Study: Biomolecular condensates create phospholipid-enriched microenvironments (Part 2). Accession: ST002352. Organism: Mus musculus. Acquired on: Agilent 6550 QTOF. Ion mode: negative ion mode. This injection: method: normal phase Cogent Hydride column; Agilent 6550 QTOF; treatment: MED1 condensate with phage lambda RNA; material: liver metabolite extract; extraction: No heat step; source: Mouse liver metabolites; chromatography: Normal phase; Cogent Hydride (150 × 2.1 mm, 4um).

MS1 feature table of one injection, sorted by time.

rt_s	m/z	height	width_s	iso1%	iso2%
1377	426.897	1.5e4	13	-	-
1377	600.874	1.5e4	84	-	-
1377	616.880	1.4e4	83	-	-
1377	544.356	1.3e4	50	-	-
1377	480.369	1.1e4	43	-	-
1377	577.871	1.1e4	33	-	-
1377	674.821	1.1e4	44	-	-
1377	811.813	1.0e4	64	-	-
1377	388.395	9.5e3	38	-	-
1377	526.889	9.2e3	9	-	-
1377	532.356	9.2e3	13	-	-
1377	784.819	9.1e3	44	-	-
1377	621.841	7.2e3	11	-	-
1377	633.856	7.1e3	11	-	-
1378	378.913	4.4e4	157	-	-
1378	173.958	4.2e4	272	-	-
1378	545.848	3.8e4	121	-	-
1378	407.940	3.2e4	138	-	-
1378	604.862	2.5e4	98	-	-
1378	605.861	2.4e4	93	-	-
1378	311.903	2.4e4	115	-	-
1378	427.383	2.2e4	76	-	-
1378	667.832	2.2e4	86	-	-
1378	705.845	2.1e4	98	-	-
1378	752.800	1.5e4	69	-	-
1378	813.811	1.4e4	77	-	-
1378	422.951	1.2e4	78	-	-
1378	810.816	1.2e4	74	-	-
1378	168.989	1.1e4	9	-	-
1378	480.877	1.0e4	51	-	-
1378	718.828	9.9e3	33	-	-
1378	540.860	9.0e3	29	-	-
1378	898.780	8.8e3	37	-	-
1378	783.819	8.3e3	16	-	-
1378	874.781	7.9e3	16	-	-
1378	508.380	7.8e3	17	-	-
1379	174.956	4.1e4	244	-	-
1379	168.964	3.3e4	168	-	-
1379	558.863	2.4e4	95	-	-
1379	797.802	2.2e4	85	67	39
1379	664.838	2.2e4	84	-	-
1379	510.877	1.9e4	100	-	-
1379	710.836	1.6e4	80	-	-
1379	575.874	1.5e4	81	-	-
1379	656.837	1.3e4	63	97	-
1379	384.901	1.3e4	74	-	-
1379	809.818	1.3e4	72	-	-
1379	585.862	1.2e4	64	-	-
1379	635.836	9.4e3	28	-	-
1379	644.836	8.6e3	20	-	-
1379	578.868	7.1e3	6	-	-
1379	417.881	7.1e3	9	-	-
1379	347.936	7.1e3	17	-	-
1380	260.956	4.4e4	145	-	-
1380	275.936	2.7e4	131	-	-
1380	306.962	2.4e4	113	-	-
1380	560.864	2.2e4	90	34	-
1380	591.852	2.0e4	84	38	-
1380	381.977	2.0e4	102	-	-
1380	570.845	1.9e4	80	48	-
1380	437.932	1.9e4	108	-	-
1380	564.856	1.7e4	76	57	46
1380	426.885	1.5e4	23	-	-
1380	324.918	1.4e4	73	-	-
1380	662.837	1.3e4	71	-	-
1380	426.908	1.3e4	23	-	-
1380	508.881	1.2e4	74	-	-
1380	376.395	1.1e4	50	-	-
1380	604.350	9.9e3	27	-	-
1380	699.819	8.5e3	13	-	-
1380	747.810	7.3e3	8	-	-
1380	262.954	7.2e3	13	-	-
1381	647.826	3.2e4	112	-	-
1381	376.910	2.9e4	120	-	-
1381	378.943	2.5e4	112	-	-
1381	318.889	2.5e4	99	-	-
1381	392.929	2.0e4	98	-	-
1381	613.853	1.7e4	87	-	-
1381	614.852	1.7e4	95	-	-
1381	366.891	1.4e4	56	-	-
1381	899.778	1.3e4	64	-	-
1381	657.837	1.3e4	66	-	-
1381	524.891	1.0e4	72	-	-
1381	532.862	9.9e3	10	-	-
1381	261.956	9.3e3	44	-	-
1381	538.864	8.6e3	8	-	-
1381	815.809	8.4e3	24	-	-
1381	340.897	8.3e3	21	-	-
1381	767.813	8.2e3	16	-	-
1381	514.890	8.1e3	8	-	-
1381	156.946	7.9e3	12	-	-
1381	708.324	7.5e3	15	-	-
1382	361.899	3.2e4	124	-	-
1382	187.974	3.0e4	140	-	-
1382	405.904	2.8e4	130	-	-
1382	512.910	2.5e4	116	-	-
1382	576.873	2.2e4	94	-	-
1382	707.840	1.6e4	83	-	-
1382	370.869	1.4e4	82	-	-
1382	518.852	1.3e4	63	-	-
1382	304.963	1.3e4	81	-	-
1382	711.835	9.2e3	36	-	-
1382	560.368	8.8e3	28	-	-
1382	540.362	8.2e3	16	-	-
1382	547.851	7.8e3	23	-	-
1382	448.388	7.7e3	8	-	-
1383	795.805	3.3e4	114	-	-
1383	304.927	2.4e4	131	-	-
1383	312.903	2.4e4	119	-	-
1383	603.867	2.4e4	108	-	-
1383	285.961	2.1e4	73	-	-
1383	277.932	2.0e4	104	-	-
1383	768.811	1.3e4	68	-	-
1383	468.904	1.3e4	82	-	-
1383	434.889	1.2e4	73	-	-
1383	405.381	1.1e4	34	-	-
1383	493.369	9.5e3	29	-	-
1383	710.321	7.8e3	11	-	-
1383	109.996	7.0e3	8	-	-
1383	274.884	6.7e3	9	-	-
1384	509.879	1.8e4	98	-	-
1384	418.378	1.3e4	55	-	-
1384	366.391	1.0e4	33	-	-
1384	793.808	8.4e3	25	-	-
1384	434.390	8.2e3	18	-	-
1384	646.872	7.9e3	18	-	-
1384	715.828	6.7e3	9	-	-
1384	331.960	6.5e3	5	-	-
1385	665.835	3.9e4	120	-	-
1385	796.803	3.4e4	108	-	-
1385	156.003	2.9e4	240	-	-
1385	706.843	2.3e4	102	-	-
1385	769.809	2.0e4	80	-	-
1385	814.810	1.2e4	72	-	-
1385	314.905	8.1e3	16	-	-
1385	435.889	7.9e3	5	-	-
1385	636.835	7.0e3	11	-	-
1386	291.948	1.4e4	75	-	-
1386	213.971	8.4e3	28	-	-
1386	808.818	6.8e3	12	-	-
1387	247.941	3.6e4	144	-	-
1387	306.909	1.7e4	90	-	-
1387	488.876	1.6e4	78	-	-
1387	900.777	1.3e4	64	-	-
1387	439.926	1.3e4	70	-	-
1387	374.899	1.1e4	50	-	-
1387	289.267	8.6e3	8	-	-
1387	509.375	7.4e3	11	-	-
1387	619.871	6.8e3	11	-	-
1388	491.870	1.2e4	50	-	-
1388	687.824	8.2e3	15	-	-
1389	464.924	7.1e3	15	-	-
1390	363.897	2.0e4	92	-	-
1390	314.056	1.2e4	74	-	-
1390	353.392	9.9e3	20	-	-
1390	772.805	9.3e3	26	-	-
1390	199.954	8.1e3	19	-	-
1391	287.955	1.7e4	96	-	-
1391	397.912	1.2e4	11	-	-
1391	611.857	8.1e3	20	-	-
1392	505.061	7.5e3	17	-	-
1394	420.918	2.3e4	110	36	61
1394	242.963	9.8e3	19	-	-
1396	470.864	8.1e3	6	-	-
1396	201.990	7.4e3	7	-	-
1397	632.860	1.0e4	73	-	-
1397	134.993	9.0e3	32	-	-
1398	397.915	1.1e4	47	-	-
1399	288.951	1.9e4	117	-	-
1399	42.002	8.8e3	29	-	-
1401	423.917	3.3e4	164	-	-
1401	615.886	1.1e4	42	-	-
1401	615.850	8.6e3	27	-	-
1404	303.929	3.1e4	170	-	-
1405	419.920	1.6e4	94	-	-
1405	541.905	1.5e4	92	-	-
1405	156.021	1.2e4	46	-	-
1405	513.904	9.5e3	24	-	-
1405	464.925	7.6e3	13	-	-
1405	901.777	7.3e3	9	-	-
1407	170.018	7.3e3	6	-	-
1408	42.002	9.1e3	10	-	-
1408	331.960	8.5e3	10	-	-
1409	157.001	1.8e4	112	-	-
1409	554.868	7.1e3	12	-	-
1410	528.887	2.6e4	129	-	-
1410	339.925	9.6e3	32	-	-
1411	136.992	1.8e4	104	-	-
1411	487.050	1.4e4	85	-	-
1412	347.936	7.6e3	20	-	-
1413	341.003	1.4e4	91	-	-
1413	631.862	1.0e4	74	-	-
1414	529.886	1.3e4	85	-	-
1414	123.043	9.5e3	11	-	-
1414	272.089	8.3e3	22	-	-
1414	583.850	8.2e3	12	-	-
1414	199.954	7.6e3	7	-	-
1414	716.829	7.5e3	10	-	-
1415	343.005	1.6e4	85	-	-
1415	115.921	1.1e4	80	-	-
1415	543.898	8.6e3	43	-	-
1416	233.078	3.1e4	103	-	-
1416	438.929	3.0e4	143	-	-
1420	421.919	8.4e3	17	-	-
1420	544.356	7.2e3	7	-	-
1422	406.903	4.1e4	163	-	-
1423	542.902	1.7e4	97	-	-
1424	452.944	9.3e3	71	-	-
1425	527.890	2.3e4	115	-	-
1426	330.920	3.8e4	174	-	-
1426	318.942	1.8e4	102	-	-
1427	215.068	3.9e4	118	-	-
1427	407.903	1.5e4	96	-	-
1427	255.981	1.0e4	20	-	-
1428	347.936	8.7e3	22	-	-
1429	332.914	2.0e4	108	-	-
1429	505.061	1.0e4	49	-	-
1430	289.262	1.0e4	10	-	-
1430	717.827	7.0e3	7	-	-
1431	242.963	1.3e4	29	-	-
1431	214.968	1.0e4	73	-	-
1432	317.945	2.3e4	128	-	-
1432	331.918	1.1e4	80	-	-
1432	331.959	7.7e3	4	-	-
1433	285.983	2.7e4	82	-	-
1433	317.046	8.4e3	68	-	-
1435	119.035	1.4e4	96	-	-
1436	359.955	1.6e4	99	-	-
1438	449.900	1.4e4	75	-	-
1439	261.109	8.3e3	20	-	-
1440	246.995	1.0e4	17	-	-
1442	449.910	1.4e4	44	-	-
1442	526.893	1.1e4	66	-	-
1444	42.002	9.9e3	31	-	-
1446	226.987	2.3e4	165	-	-
1446	329.923	1.0e4	75	-	-
1446	390.938	9.0e3	44	-	-
1447	345.999	3.9e4	199	21	-
1447	330.960	3.1e4	177	-	-
1447	300.977	1.6e4	99	-	-
1447	289.268	1.2e4	4	-	-
1448	450.908	1.6e4	97	-	-
1448	329.964	1.4e4	95	-	-
1449	256.978	1.8e4	121	-	-
1449	168.990	1.3e4	56	-	-
1450	346.935	3.4e4	195	-	-
1450	344.939	2.5e4	92	-	-
1453	345.939	2.6e4	175	-	-
1453	211.974	1.4e4	92	-	-
1454	360.951	2.3e4	138	-	-
1454	167.019	1.5e4	99	-	-
1457	335.047	1.3e4	78	-	-
1457	162.983	1.2e4	63	-	-
1459	270.994	1.4e4	95	-	-
1460	120.977	1.5e4	94	-	-
1462	61.017	1.6e4	100	-	-
1465	343.005	1.4e4	5	-	-
1472	344.940	2.2e4	21	-	-
1479	289.282	2.3e4	5	-	-
1482	68.996	2.0e4	123	-	-
1487	244.984	1.9e4	14	-	-
1495	294.092	3.1e4	103	-	-
1505	289.275	2.6e4	10	-	-
1506	262.068	3.1e4	136	-	-
1507	256.978	2.0e4	61	-	-
1513	137.992	2.2e4	211	-	-
1522	360.951	1.7e4	6	-	-
1525	289.273	2.2e4	12	-	-
1531	286.968	1.8e4	39	-	-
1534	300.986	1.5e4	40	-	-
1541	152.007	2.2e4	180	-	-
1544	123.012	1.3e4	26	-	-
1555	312.968	1.1e4	22	-	-
1560	210.988	1.3e4	25	-	-
1561	178.004	2.4e4	46	-	-
1561	326.986	1.2e4	27	-	-
1563	209.992	1.2e4	18	-	-
1563	180.994	9.1e3	18	-	-
1564	335.047	3.2e4	54	-	-
1565	325.985	8.4e3	12	-	-
1567	163.988	2.5e4	52	-	-
1567	357.029	1.1e4	13	-	-
1567	253.999	1.1e4	14	-	-
1567	206.999	9.1e3	12	-	-
1567	369.993	7.0e3	11	-	-
1567	165.985	6.9e3	11	-	-
1568	207.995	2.2e4	29	-	-
1568	193.017	1.9e4	30	-	-
1568	222.011	1.8e4	26	-	-
1568	251.006	1.2e4	15	-	-
1568	182.965	9.1e3	15	-	-
1568	299.993	7.2e3	8	-	-
1569	297.006	3.0e4	23	-	-
1569	627.138	1.7e4	13	-	-
1569	166.982	9.9e3	16	-	-
1569	343.004	8.2e3	13	-	-
1569	294.017	6.5e3	8	-	-
1569	321.008	6.1e3	9	-	-
1570	605.156	2.8e4	14	24	-
1570	254.994	1.1e4	17	-	-
1570	323.003	7.5e3	8	-	-
1570	224.008	7.1e3	12	-	-
1570	338.022	6.9e3	7	-	-
1570	171.074	4.6e3	8	-	-
1571	339.019	1.4e4	16	-	-
1571	225.004	9.1e3	15	-	-
1571	649.120	8.9e3	7	-	-
1571	268.015	8.4e3	13	-	-
1571	299.003	6.9e3	9	-	-
1571	365.016	5.6e3	5	-	-
1571	380.029	5.2e3	5	-	-
1572	208.992	3.2e4	34	-	-
1572	296.009	3.2e4	24	-	-
1572	252.999	3.1e4	31	-	-
1572	252.003	2.7e4	28	-	-
1572	354.032	2.5e4	15	-	-
1572	355.028	2.2e4	14	-	-
1572	341.011	2.1e4	18	-	-
1572	295.012	1.8e4	21	-	-
1572	298.006	7.9e3	10	-	-
1572	366.013	6.9e3	8	-	-
1572	336.022	6.0e3	6	-	-
1572	337.019	5.9e3	6	-	-
1573	276.996	8.8e3	13	-	-
1573	269.012	8.5e3	11	-	-
1573	322.006	8.4e3	10	-	-
1573	278.995	8.0e3	9	-	-
1573	373.004	7.4e3	4	-	-
1573	288.034	7.1e3	6	-	-
1573	190.038	6.8e3	7	-	-
1573	349.056	5.4e3	4	-	-
1574	148.028	4.3e4	11	-	-
1574	311.021	3.7e4	19	20	-
1574	304.052	3.0e4	6	-	-
1574	163.041	2.0e4	13	-	-
1574	351.023	1.9e4	7	-	-
1574	151.021	1.7e4	14	-	-
1574	259.049	1.7e4	7	-	-
1574	353.034	1.7e4	13	-	-
1574	621.129	1.4e4	6	-	-
1574	643.112	1.3e4	5	-	-
1574	150.025	1.2e4	10	-	-
1574	239.032	1.2e4	6	-	-
1574	176.021	9.6e3	9	-	-
1574	303.056	8.6e3	6	-	-
1574	308.038	6.8e3	8	-	-
1574	117.020	6.7e3	7	-	-
1574	350.051	6.4e3	4	-	-
1574	352.036	6.0e3	8	-	-
1574	139.996	4.4e3	5	-	-
1574	177.056	4.4e3	6	-	-
1575	131.014	4.5e4	11	-	-
1575	174.025	4.5e4	8	-	-
1575	175.021	4.4e4	9	-	-
1575	310.025	4.3e4	18	-	-
1575	267.015	3.9e4	22	-	-
1575	266.018	3.7e4	18	-	-
1575	130.017	3.3e4	11	-	-
1575	194.031	3.0e4	9	-	-
1575	195.027	2.6e4	11	-	-
1575	192.034	2.4e4	7	-	-
1575	173.027	2.3e4	11	-	-
1575	233.045	2.3e4	14	-	-
1575	232.048	2.3e4	13	-	-
1575	223.008	2.2e4	30	-	-
1575	309.028	2.2e4	18	-	-
1575	162.044	1.6e4	13	-	-
1575	238.037	1.5e4	9	-	-
1575	191.036	1.3e4	6	-	-
1575	177.014	1.3e4	8	-	-
1575	147.031	1.2e4	11	-	-
1575	129.021	1.1e4	8	-	-
1575	276.054	9.4e3	7	-	-
1575	215.042	8.6e3	6	-	-
1575	118.037	8.5e3	12	-	-
1575	277.051	7.9e3	6	-	-
1575	277.999	7.7e3	11	-	-
1575	234.046	7.2e3	5	-	-
1575	376.986	5.3e3	8	-	-
1575	275.058	5.2e3	6	-	-
1575	188.039	4.7e3	7	-	-
1575	161.047	4.1e3	5	-	-
1576	193.030	3.6e4	10	-	-
1576	237.038	1.8e4	8	-	-
1576	236.042	1.4e4	9	-	-
1576	235.044	1.1e4	7	-	-
1576	133.010	9.6e3	10	-	-
1576	231.051	9.4e3	7	-	-
1576	659.084	8.9e3	5	-	-
1576	172.029	6.7e3	7	-	-
1577	142.021	1.3e4	28	-	-
1577	259.001	4.6e3	9	-	-
1577	1035.993	3.9e3	5	-	-
1580	228.136	4.2e4	4	-	-
1580	436.978	2.1e4	6	-	-
1580	238.995	1.3e4	7	-	-
1580	438.980	9.4e3	4	-	-
1580	630.901	5.7e3	4	-	-
1581	354.944	3.9e4	4	-	-
1581	452.921	3.9e4	4	-	-
